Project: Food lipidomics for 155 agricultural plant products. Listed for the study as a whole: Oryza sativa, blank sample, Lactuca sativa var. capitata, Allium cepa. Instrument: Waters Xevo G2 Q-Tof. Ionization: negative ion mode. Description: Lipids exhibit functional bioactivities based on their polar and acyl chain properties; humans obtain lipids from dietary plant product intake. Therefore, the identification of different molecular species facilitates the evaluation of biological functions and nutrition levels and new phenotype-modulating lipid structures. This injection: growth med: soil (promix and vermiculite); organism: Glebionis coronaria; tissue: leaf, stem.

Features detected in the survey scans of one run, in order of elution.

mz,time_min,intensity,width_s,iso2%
617.402,3.02,4.3e2,3,-
672.470,3.02,3.8e2,2,-
693.449,3.02,3.7e2,2,-
199.808,3.02,3.1e2,3,-
811.524,3.02,2.8e2,2,-
162.839,3.02,2.4e2,2,-
885.450,3.02,2.2e2,2,-
777.504,3.02,1.8e2,2,-
180.840,3.03,6.4e2,3,-
759.483,3.03,3.4e2,2,-
696.471,3.03,3.0e2,2,-
946.607,3.03,2.1e2,3,-
123.056,3.03,1.6e2,2,-
197.803,3.04,5.9e2,2,-
195.812,3.04,5.3e2,8,-
635.383,3.04,2.7e2,3,-
891.446,3.04,2.4e2,3,-
887.486,3.04,1.6e2,1,-
257.819,3.05,2.7e2,3,-
841.553,3.05,2.5e2,5,-
834.504,3.05,2.3e2,3,-
728.439,3.05,1.9e2,1,-
824.484,3.06,5.7e2,3,-
142.881,3.06,2.0e2,1,-
759.472,3.06,3.2e2,2,-
884.569,3.06,6.2e2,2,-
645.417,3.06,3.8e2,3,-
946.585,3.06,3.1e2,3,-
945.580,3.06,2.5e2,3,-
106.042,3.06,2.3e2,1,-
861.568,3.06,2.2e2,2,-
824.545,3.06,2.1e2,2,-
219.845,3.07,4.8e2,7,-
975.600,3.07,2.1e2,4,-
884.589,3.07,1.8e2,4,-
761.488,3.08,2.5e2,1,-
966.557,3.08,1.4e2,2,-
221.847,3.09,3.7e2,2,-
158.973,3.09,2.5e2,3,-
827.509,3.09,2.3e2,3,-
100.934,3.09,5.2e2,7,-
671.467,3.09,5.1e2,2,-
123.058,3.09,2.4e2,3,-
1029.565,3.09,1.8e2,4,-
943.501,3.09,1.7e2,3,-
843.559,3.10,5.2e2,5,-
255.822,3.10,3.0e2,1,-
928.588,3.10,2.9e2,2,-
929.568,3.10,2.4e2,3,-
144.883,3.10,1.6e2,2,-
853.523,3.10,1.5e2,2,-
805.523,3.10,1.4e2,1,-
832.528,3.10,2.8e2,2,-
106.040,3.10,2.2e2,4,-
124.055,3.10,1.8e2,2,-
806.521,3.10,1.4e2,2,-
691.426,3.10,4.5e2,3,-
100.936,3.10,4.3e2,3,-
201.802,3.10,2.0e2,2,-
930.611,3.11,2.4e2,1,-
818.545,3.11,2.2e2,2,-
199.804,3.11,2.1e2,2,-
870.520,3.11,1.7e2,3,-
160.844,3.12,6.0e2,1,-
854.528,3.12,4.4e2,2,-
884.568,3.12,2.9e2,2,-
697.480,3.12,2.3e2,2,-
174.956,3.12,1.6e2,2,-
109.038,3.13,5.5e2,7,-
828.495,3.13,4.6e2,1,-
829.511,3.13,1.6e2,3,-
769.446,3.13,1.5e2,2,-
825.493,3.13,5.1e2,2,-
887.499,3.13,3.6e2,3,-
888.486,3.13,2.3e2,1,-
142.882,3.13,1.6e2,4,-
910.590,3.14,1.5e2,2,-
789.506,3.14,6.2e2,2,-
734.476,3.14,3.6e2,2,-
696.456,3.14,2.9e2,2,-
612.390,3.15,4.7e2,4,-
827.499,3.15,4.4e2,4,-
158.976,3.15,4.0e2,5,-
636.416,3.15,3.6e2,6,-
137.036,3.15,1.9e2,2,-
822.530,3.16,4.8e2,6,-
855.522,3.16,1.9e2,2,-
823.523,3.17,2.5e2,5,-
199.803,3.17,2.1e2,4,-
622.440,3.17,1.5e2,3,-
322.716,3.17,1.4e2,11,-
816.535,3.20,4.2e2,4,-
853.488,3.21,5.2e2,5,-
671.471,3.21,4.0e2,5,-
964.344,3.21,2.6e2,5,-
826.496,3.24,3.3e2,4,-
939.429,3.24,3.1e2,5,-
799.465,3.24,1.9e2,4,-
946.515,3.25,4.6e2,3,-
819.560,3.25,4.2e2,4,-
